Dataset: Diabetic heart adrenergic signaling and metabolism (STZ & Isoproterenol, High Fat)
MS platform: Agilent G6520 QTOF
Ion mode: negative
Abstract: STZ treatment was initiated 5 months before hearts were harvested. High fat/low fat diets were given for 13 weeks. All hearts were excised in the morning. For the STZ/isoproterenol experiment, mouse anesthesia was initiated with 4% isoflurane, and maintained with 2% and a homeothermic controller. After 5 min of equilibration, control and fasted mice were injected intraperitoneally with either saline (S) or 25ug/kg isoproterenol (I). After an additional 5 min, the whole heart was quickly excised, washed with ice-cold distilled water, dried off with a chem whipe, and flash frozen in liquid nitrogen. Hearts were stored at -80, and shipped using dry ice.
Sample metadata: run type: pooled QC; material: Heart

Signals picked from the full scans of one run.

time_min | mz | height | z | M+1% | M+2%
28.08 | 775.129 | 1.8e3 | 1 | 54 | -
28.08 | 748.480 | 1.2e3 | - | - | -
28.08 | 422.221 | 1.0e3 | - | - | -
28.08 | 751.522 | 1.0e3 | - | - | -
28.10 | 925.498 | 1.5e3 | - | - | -
28.10 | 198.946 | 1.5e3 | - | - | -
28.10 | 465.284 | 1.1e3 | 1 | 39 | -
28.10 | 766.513 | 1.1e3 | - | - | -
28.11 | 804.529 | 1.1e3 | - | - | -
28.11 | 820.522 | 1.0e3 | - | - | -
28.13 | 773.129 | 2.5e3 | 1 | 63 | -
28.13 | 227.191 | 1.1e3 | - | - | -
28.13 | 197.799 | 9.2e2 | - | - | -
28.15 | 575.102 | 9.0e2 | - | - | -
28.16 | 693.946 | 1.0e3 | - | - | -
28.16 | 380.963 | 9.8e2 | - | - | -
28.18 | 926.499 | 9.4e2 | - | - | -
28.20 | 846.506 | 1.6e3 | 1 | 66 | -
28.20 | 743.518 | 1.2e3 | - | - | -
28.21 | 422.218 | 1.0e3 | - | - | -
28.21 | 802.533 | 1.0e3 | - | - | -
28.23 | 433.283 | 1.1e3 | - | - | -
28.23 | 553.181 | 1.1e3 | 1 | 45 | -
28.25 | 775.511 | 1.8e3 | - | - | -
28.26 | 819.526 | 2.3e3 | - | - | -
28.26 | 589.151 | 1.6e3 | - | - | -
28.26 | 872.526 | 1.3e3 | 1 | 64 | -
28.26 | 591.150 | 1.1e3 | 1 | 47 | -
28.26 | 850.528 | 1.0e3 | - | - | -
28.26 | 260.910 | 9.1e2 | - | - | -
28.28 | 590.153 | 1.3e3 | - | - | -
28.28 | 900.538 | 1.3e3 | - | - | -
28.30 | 195.802 | 8.3e2 | - | - | -
28.35 | 679.137 | 1.8e3 | - | - | -
28.35 | 443.223 | 8.3e2 | - | - | -
28.36 | 681.136 | 1.9e3 | 1 | 59 | 30
28.38 | 742.516 | 2.8e3 | - | - | -
28.38 | 293.169 | 1.0e3 | - | - | -
28.41 | 380.960 | 1.0e3 | - | - | -
28.41 | 602.216 | 1.0e3 | - | - | -
28.41 | 233.036 | 8.3e2 | - | - | -
28.43 | 872.533 | 1.4e3 | - | - | -
28.43 | 247.035 | 1.0e3 | - | - | -
28.45 | 391.275 | 3.1e3 | - | - | -
28.48 | 760.487 | 8.4e2 | - | - | -
28.53 | 820.516 | 1.2e3 | - | - | -
28.53 | 958.204 | 1.0e3 | - | - | -
28.53 | 520.094 | 8.8e2 | - | - | -
28.55 | 911.538 | 2.8e3 | - | - | -
28.55 | 332.258 | 1.5e3 | - | - | -
28.56 | 802.528 | 1.2e3 | - | - | -
28.56 | 325.020 | 1.1e3 | - | - | -
28.56 | 445.214 | 9.8e2 | - | - | -
28.58 | 777.445 | 8.7e2 | - | - | -
28.58 | 723.474 | 8.5e2 | - | - | -
28.60 | 804.533 | 1.2e3 | - | - | -
28.61 | 367.231 | 2.8e3 | 1 | 27 | -
28.61 | 289.047 | 1.1e3 | - | - | -
28.61 | 256.229 | 9.3e2 | - | - | -
28.61 | 430.963 | 8.4e2 | - | - | -
28.63 | 699.452 | 9.8e2 | - | - | -
28.66 | 791.539 | 8.4e2 | - | - | -
28.68 | 912.541 | 1.9e3 | - | - | -
28.68 | 369.229 | 1.3e3 | 1 | 34 | -
28.70 | 660.180 | 1.4e3 | 1 | 44 | -
28.73 | 749.489 | 8.8e2 | - | - | -
28.73 | 699.153 | 8.5e2 | - | - | -
28.74 | 659.179 | 2.8e3 | - | - | -
28.74 | 286.900 | 9.4e2 | - | - | -
28.76 | 285.087 | 9.4e2 | - | - | -
28.76 | 850.526 | 9.3e2 | - | - | -
28.76 | 247.033 | 9.0e2 | - | - | -
28.78 | 738.481 | 9.8e2 | - | - | -
28.79 | 909.232 | 8.7e2 | - | - | -
28.81 | 265.135 | 1.3e3 | - | - | -
28.81 | 661.179 | 1.1e3 | - | - | -
28.81 | 791.536 | 8.7e2 | - | - | -
28.83 | 443.226 | 9.3e2 | - | - | -
28.84 | 766.519 | 1.0e3 | - | - | -
28.86 | 709.205 | 2.0e3 | 1 | 60 | 74
28.86 | 1185.699 | 1.6e3 | 1 | 71 | -
28.86 | 693.952 | 1.1e3 | - | - | -
28.88 | 265.138 | 1.3e3 | - | - | -
28.88 | 907.234 | 1.0e3 | - | - | -
28.88 | 1121.988 | 8.4e2 | - | - | -
28.91 | 820.516 | 1.3e3 | - | - | -
28.91 | 804.527 | 1.0e3 | - | - | -
28.91 | 853.250 | 9.2e2 | - | - | -
28.91 | 1190.734 | 8.9e2 | - | - | -
28.91 | 520.094 | 8.6e2 | - | - | -
28.93 | 846.498 | 8.5e2 | - | - | -
28.96 | 891.534 | 1.7e3 | - | - | -
28.96 | 673.231 | 1.1e3 | - | - | -
28.96 | 778.484 | 8.5e2 | - | - | -
28.96 | 593.349 | 8.2e2 | 2 | 60 | -
28.99 | 325.021 | 1.0e3 | - | - | -
29.01 | 890.538 | 4.0e3 | - | - | -
29.01 | 1187.714 | 2.0e3 | - | - | -
29.03 | 247.039 | 1.2e3 | - | - | -
29.04 | 820.513 | 1.1e3 | - | - | -
29.04 | 699.464 | 1.0e3 | - | - | -
29.06 | 1188.718 | 1.3e3 | 1 | 99 | -
29.06 | 804.531 | 1.1e3 | - | - | -
29.09 | 738.480 | 8.8e2 | - | - | -
29.11 | 769.461 | 1.2e3 | - | - | -
29.13 | 751.514 | 9.8e2 | - | - | -
29.16 | 380.962 | 8.9e2 | - | - | -
29.16 | 795.291 | 8.7e2 | - | - | -
29.18 | 465.114 | 1.4e3 | - | - | -
29.18 | 780.472 | 1.3e3 | - | - | -
29.23 | 521.089 | 1.0e3 | 1 | 44 | -
29.24 | 211.070 | 1.2e3 | - | - | -
29.24 | 867.542 | 9.1e2 | - | - | -
29.24 | 227.190 | 9.1e2 | - | - | -
29.26 | 850.530 | 9.7e2 | - | - | -
29.28 | 465.109 | 1.3e3 | - | - | -
29.29 | 777.443 | 8.6e2 | - | - | -
29.31 | 820.516 | 1.1e3 | - | - | -
29.33 | 789.962 | 8.3e2 | - | - | -
29.34 | 134.888 | 1.5e3 | - | - | -
29.34 | 777.536 | 8.7e2 | - | - | -
29.36 | 849.522 | 2.4e3 | - | - | -
29.36 | 802.521 | 1.2e3 | - | - | -
29.37 | 824.518 | 3.0e3 | 1 | 60 | -
29.37 | 901.542 | 1.4e3 | - | - | -
29.37 | 820.536 | 1.1e3 | - | - | -
29.41 | 866.551 | 1.7e3 | - | - | -
29.41 | 430.958 | 1.0e3 | - | - | -
29.42 | 766.517 | 9.1e2 | - | - | -
29.47 | 748.482 | 1.4e3 | - | - | -
29.47 | 327.220 | 1.3e3 | - | - | -
29.47 | 777.529 | 8.8e2 | - | - | -
29.49 | 743.513 | 1.0e3 | 1 | 57 | -
29.49 | 644.485 | 9.3e2 | - | - | -
29.51 | 259.911 | 1.2e3 | - | - | -
29.52 | 848.518 | 3.5e3 | - | - | -
29.52 | 329.275 | 2.4e3 | - | - | -
29.52 | 820.504 | 1.3e3 | - | - | -
29.52 | 801.450 | 8.7e2 | - | - | -
29.52 | 241.205 | 8.4e2 | - | - | -
29.54 | 289.046 | 1.2e3 | - | - | -
29.59 | 248.963 | 1.6e3 | - | - | -
29.62 | 791.539 | 1.3e3 | - | - | -
29.62 | 227.192 | 9.6e2 | - | - | -
29.64 | 832.554 | 3.8e3 | - | - | -
29.69 | 832.259 | 2.5e3 | 1 | 51 | -
29.69 | 793.536 | 9.7e2 | - | - | -
29.71 | 327.223 | 1.1e3 | - | - | -
29.71 | 958.210 | 8.6e2 | - | - | -
29.71 | 407.143 | 8.2e2 | - | - | -
29.72 | 389.294 | 1.5e3 | - | - | -
29.72 | 777.532 | 9.6e2 | - | - | -
29.74 | 794.286 | 3.6e3 | 1 | 57 | 26
29.74 | 380.961 | 9.1e2 | - | - | -
29.76 | 765.498 | 2.3e3 | - | - | -
29.77 | 831.258 | 4.6e3 | - | - | -
29.77 | 176.037 | 1.5e3 | - | - | -
29.77 | 766.512 | 9.1e2 | - | - | -
29.79 | 763.719 | 9.0e2 | - | - | -
29.79 | 777.452 | 9.0e2 | - | - | -
29.81 | 330.277 | 8.4e2 | - | - | -
29.82 | 833.558 | 2.4e3 | - | - | -
29.82 | 875.536 | 1.0e3 | - | - | -
29.82 | 1186.704 | 8.3e2 | - | - | -
29.84 | 275.096 | 1.0e3 | - | - | -
29.84 | 1159.959 | 9.3e2 | - | - | -
29.86 | 194.929 | 8.8e2 | - | - | -
29.86 | 391.280 | 8.4e2 | - | - | -
29.87 | 227.193 | 1.0e3 | - | - | -
29.87 | 915.559 | 8.3e2 | - | - | -
29.87 | 821.442 | 8.2e2 | - | - | -
29.91 | 1112.955 | 1.1e3 | - | - | -
29.92 | 801.441 | 9.7e2 | - | - | -
29.94 | 847.478 | 9.1e2 | - | - | -
29.96 | 327.219 | 1.5e3 | - | - | -
29.96 | 804.527 | 9.5e2 | - | - | -
29.96 | 259.910 | 8.6e2 | - | - | -
29.99 | 644.485 | 1.0e3 | - | - | -
30.01 | 913.553 | 3.5e3 | 1 | 63 | -
30.01 | 331.255 | 1.6e3 | - | - | -
30.01 | 519.092 | 1.3e3 | - | - | -
30.01 | 749.484 | 8.3e2 | - | - | -
30.02 | 763.728 | 9.5e2 | - | - | -
30.02 | 777.526 | 9.1e2 | - | - | -
30.05 | 813.522 | 3.6e3 | - | - | -
30.05 | 834.538 | 1.1e3 | - | - | -
30.07 | 872.538 | 1.3e3 | - | - | -
30.07 | 802.521 | 1.2e3 | - | - | -
30.07 | 285.090 | 1.0e3 | - | - | -
30.09 | 749.479 | 8.6e2 | - | - | -
30.12 | 778.496 | 8.6e2 | - | - | -
30.14 | 834.528 | 1.1e3 | - | - | -
30.15 | 247.034 | 1.1e3 | - | - | -
30.15 | 745.482 | 9.2e2 | - | - | -
30.17 | 804.528 | 9.3e2 | - | - | -
30.25 | 766.510 | 9.0e2 | - | - | -
30.27 | 995.982 | 1.3e3 | - | - | -
30.27 | 784.464 | 1.2e3 | - | - | -
30.27 | 637.192 | 8.6e2 | - | - | -
30.29 | 791.530 | 1.8e3 | - | - | -
30.29 | 275.095 | 9.3e2 | - | - | -
30.30 | 600.215 | 1.3e3 | - | - | -
30.30 | 1025.331 | 8.8e2 | - | - | -
30.32 | 779.464 | 2.9e3 | - | - | -
30.34 | 821.544 | 1.2e3 | - | - | -
30.34 | 275.098 | 9.9e2 | - | - | -
30.34 | 769.469 | 9.1e2 | - | - | -
30.37 | 336.884 | 8.8e2 | - | - | -
30.39 | 814.523 | 1.4e3 | - | - | -
30.40 | 791.543 | 1.8e3 | - | - | -
30.40 | 777.534 | 8.3e2 | - | - | -
30.42 | 821.448 | 9.9e2 | - | - | -
30.42 | 233.034 | 8.3e2 | - | - | -
30.44 | 853.249 | 8.2e2 | - | - | -
30.45 | 889.552 | 1.2e3 | - | - | -
30.45 | 256.228 | 1.0e3 | - | - | -
30.47 | 820.444 | 1.8e3 | - | - | -
30.47 | 465.111 | 1.5e3 | - | - | -
30.49 | 285.090 | 1.1e3 | - | - | -
30.49 | 289.049 | 1.0e3 | - | - | -
30.49 | 259.913 | 9.0e2 | - | - | -
30.50 | 846.490 | 1.5e3 | - | - | -
30.50 | 822.443 | 9.4e2 | - | - | -
30.50 | 834.541 | 9.1e2 | - | - | -
30.54 | 777.447 | 1.0e3 | - | - | -
30.55 | 253.206 | 9.1e2 | - | - | -
30.55 | 839.530 | 8.3e2 | - | - | -
30.57 | 232.915 | 1.1e3 | - | - | -
30.59 | 208.064 | 1.1e3 | - | - | -
30.59 | 768.519 | 8.8e2 | - | - | -
30.60 | 780.471 | 1.3e3 | 1 | 41 | -
30.62 | 846.490 | 1.8e3 | - | - | -
30.64 | 820.543 | 2.6e3 | - | - | -
30.64 | 430.958 | 1.0e3 | - | - | -
30.65 | 865.552 | 3.8e3 | - | - | -
30.72 | 407.144 | 1.3e3 | - | - | -
30.75 | 804.517 | 9.8e2 | - | - | -
30.75 | 636.193 | 9.8e2 | - | - | -
30.77 | 766.520 | 1.1e3 | - | - | -
30.78 | 257.914 | 9.2e2 | - | - | -
30.78 | 805.485 | 8.7e2 | - | - | -
30.80 | 644.483 | 1.5e3 | - | - | -
30.82 | 256.226 | 1.2e3 | - | - | -
30.82 | 769.477 | 9.0e2 | - | - | -
30.85 | 845.526 | 1.0e3 | - | - | -
30.87 | 821.541 | 1.8e3 | - | - | -
30.87 | 802.517 | 1.3e3 | - | - | -
30.87 | 793.539 | 1.3e3 | - | - | -
30.87 | 233.036 | 8.9e2 | - | - | -
30.92 | 847.502 | 9.3e2 | - | - | -
30.93 | 316.867 | 8.8e2 | - | - | -
30.95 | 247.037 | 1.0e3 | - | - | -
30.97 | 227.192 | 1.1e3 | - | - | -
30.97 | 407.147 | 9.9e2 | - | - | -
30.98 | 758.545 | 8.6e2 | - | - | -
31.00 | 749.493 | 1.0e3 | - | - | -
31.02 | 791.538 | 2.4e3 | - | - | -
31.02 | 784.465 | 1.0e3 | - | - | -
31.03 | 248.964 | 1.5e3 | - | - | -
31.03 | 777.447 | 9.8e2 | - | - | -
31.03 | 275.096 | 9.5e2 | - | - | -
31.05 | 872.541 | 1.4e3 | - | - | -
31.05 | 280.228 | 1.1e3 | - | - | -
31.05 | 700.490 | 1.0e3 | - | - | -
31.07 | 407.143 | 1.4e3 | - | - | -
31.08 | 116.957 | 1.3e3 | - | - | -
31.08 | 847.543 | 9.7e2 | - | - | -
31.10 | 863.539 | 3.5e3 | - | - | -
31.10 | 327.221 | 1.6e3 | - | - | -
31.10 | 443.121 | 1.1e3 | - | - | -
31.10 | 289.046 | 9.9e2 | - | - | -
31.13 | 839.538 | 2.4e3 | - | - | -
31.15 | 812.516 | 1.1e3 | - | - | -
31.18 | 801.450 | 9.9e2 | - | - | -
31.20 | 232.913 | 8.4e2 | - | - | -
31.22 | 847.498 | 9.3e2 | - | - | -
31.25 | 802.528 | 1.2e3 | - | - | -
31.25 | 777.533 | 9.4e2 | - | - | -
31.25 | 810.486 | 8.4e2 | - | - | -
31.27 | 780.477 | 1.0e3 | - | - | -
31.27 | 208.062 | 9.3e2 | - | - | -
31.28 | 838.534 | 4.4e3 | - | - | -
31.28 | 770.505 | 8.7e2 | 1 | 50 | -
31.28 | 329.240 | 8.3e2 | - | - | -
31.30 | 465.117 | 1.1e3 | - | - | -
31.31 | 777.490 | 8.8e2 | - | - | -
31.33 | 769.486 | 1.1e3 | - | - | -
31.33 | 814.521 | 9.6e2 | 1 | 62 | -
31.35 | 391.271 | 8.4e2 | - | - | -
31.40 | 303.221 | 9.4e2 | - | - | -
31.41 | 801.456 | 8.5e2 | - | - | -
31.43 | 791.533 | 2.1e3 | - | - | -
31.43 | 847.520 | 1.1e3 | - | - | -
31.45 | 890.538 | 1.3e3 | - | - | -
31.46 | 120.032 | 9.6e2 | - | - | -
31.51 | 479.288 | 8.9e2 | - | - | -
31.51 | 247.037 | 8.7e2 | - | - | -
31.53 | 479.160 | 9.5e2 | - | - | -
31.53 | 629.528 | 9.4e2 | - | - | -
31.53 | 744.527 | 8.8e2 | - | - | -
31.56 | 331.254 | 1.3e3 | - | - | -
31.56 | 766.516 | 1.1e3 | - | - | -
31.56 | 805.472 | 8.6e2 | - | - | -
31.58 | 751.517 | 1.6e3 | - | - | -
31.58 | 656.554 | 1.4e3 | 1 | 48 | -
31.61 | 814.517 | 1.1e3 | - | - | -
31.63 | 1023.330 | 1.4e3 | - | - | -
31.63 | 938.971 | 1.0e3 | - | - | -
31.66 | 1025.331 | 1.3e3 | 1 | 58 | -
31.68 | 120.033 | 9.3e2 | - | - | -
31.70 | 1024.333 | 1.2e3 | - | - | -
31.71 | 146.021 | 1.1e3 | - | - | -
31.75 | 519.094 | 9.3e2 | - | - | -
31.78 | 247.038 | 9.5e2 | - | - | -
31.81 | 778.517 | 8.3e2 | - | - | -
31.83 | 407.148 | 8.9e2 | - | - | -
31.83 | 316.868 | 8.5e2 | - | - | -
31.85 | 586.477 | 1.0e3 | 1 | 42 | 46
31.85 | 284.256 | 9.6e2 | - | - | -
31.86 | 636.191 | 9.5e2 | - | - | -
31.88 | 793.547 | 2.4e3 | - | - | -
31.88 | 770.500 | 1.3e3 | - | - | -
31.91 | 805.469 | 9.8e2 | - | - | -
31.93 | 792.544 | 4.1e3 | - | - | -
31.94 | 1024.341 | 9.0e2 | - | - | -
31.96 | 744.530 | 1.5e3 | - | - | -
31.98 | 769.506 | 1.7e3 | - | - | -
31.98 | 303.220 | 8.7e2 | - | - | -
31.99 | 886.525 | 1.8e3 | - | - | -
31.99 | 465.111 | 1.3e3 | - | - | -
31.99 | 289.048 | 9.5e2 | - | - | -
31.99 | 1186.702 | 9.1e2 | - | - | -
32.01 | 959.946 | 1.5e3 | - | - | -
32.01 | 791.527 | 1.3e3 | - | - | -
32.06 | 247.035 | 1.3e3 | - | - | -
32.06 | 479.163 | 8.5e2 | - | - | -
32.08 | 745.457 | 1.0e3 | - | - | -
32.09 | 885.523 | 3.2e3 | - | - | -
32.09 | 841.549 | 9.4e2 | - | - | -
32.09 | 745.525 | 8.2e2 | - | - | -
32.11 | 777.521 | 8.9e2 | - | - | -
32.13 | 674.464 | 1.5e3 | - | - | -
32.13 | 670.529 | 8.2e2 | - | - | -
32.14 | 232.914 | 8.5e2 | - | - | -
32.19 | 256.226 | 1.3e3 | - | - | -
32.23 | 797.523 | 1.7e3 | - | - | -
32.24 | 303.222 | 8.7e2 | - | - | -
32.26 | 809.557 | 1.1e3 | - | - | -
32.26 | 702.483 | 9.8e2 | - | - | -
32.28 | 630.522 | 1.2e3 | - | - | -
32.28 | 519.094 | 9.0e2 | - | - | -
32.29 | 759.544 | 1.5e3 | - | - | -
32.31 | 805.456 | 1.1e3 | - | - | -
32.33 | 465.109 | 1.2e3 | 1 | 50 | -
32.34 | 134.888 | 1.2e3 | - | - | -
32.34 | 865.547 | 1.2e3 | - | - | -
32.34 | 834.526 | 1.1e3 | 1 | 44 | -
32.36 | 732.505 | 1.5e3 | - | - | -
32.38 | 758.545 | 2.8e3 | - | - | -
32.38 | 770.508 | 1.6e3 | - | - | -
32.38 | 728.502 | 1.0e3 | - | - | -
32.38 | 247.039 | 9.4e2 | - | - | -
32.38 | 280.973 | 9.0e2 | - | - | -
32.39 | 768.507 | 3.1e3 | - | - | -
32.39 | 745.455 | 9.5e2 | - | - | -
32.39 | 479.159 | 9.4e2 | - | - | -
32.43 | 271.088 | 9.7e2 | - | - | -
32.46 | 329.238 | 1.3e3 | - | - | -
32.46 | 247.036 | 9.0e2 | - | - | -
32.48 | 819.567 | 3.9e3 | - | - | -
32.49 | 830.477 | 9.8e2 | - | - | -
32.51 | 823.537 | 8.3e2 | - | - | -
32.53 | 673.460 | 2.5e3 | - | - | -
32.54 | 422.216 | 8.2e2 | - | - | -
32.58 | 443.116 | 1.4e3 | - | - | -
32.59 | 834.514 | 9.6e2 | - | - | -
32.59 | 938.968 | 9.0e2 | - | - | -
32.61 | 724.478 | 9.8e2 | - | - | -
32.61 | 198.946 | 8.8e2 | - | - | -
32.62 | 739.486 | 3.9e3 | - | - | -
32.66 | 329.237 | 1.4e3 | - | - | -
32.67 | 233.035 | 9.2e2 | - | - | -
32.67 | 391.275 | 8.4e2 | - | - | -
32.74 | 796.525 | 3.9e3 | - | - | -
32.74 | 806.455 | 1.5e3 | 1 | 52 | -
32.74 | 778.516 | 8.8e2 | - | - | -
32.76 | 227.189 | 8.4e2 | - | - | -
32.77 | 755.468 | 1.4e3 | - | - | -
32.77 | 745.472 | 1.0e3 | - | - | -
32.79 | 702.485 | 8.9e2 | - | - | -
32.82 | 247.036 | 9.2e2 | - | - | -
32.84 | 656.550 | 1.5e3 | 1 | 41 | -
32.84 | 198.945 | 1.1e3 | - | - | -
32.86 | 256.225 | 1.4e3 | - | - | -
32.86 | 823.540 | 1.0e3 | - | - | -
32.86 | 834.529 | 8.8e2 | - | - | -
32.87 | 805.453 | 1.2e3 | - | - | -
32.92 | 702.475 | 8.3e2 | - | - | -
32.96 | 744.525 | 1.1e3 | - | - | -
32.99 | 465.113 | 1.1e3 | - | - | -
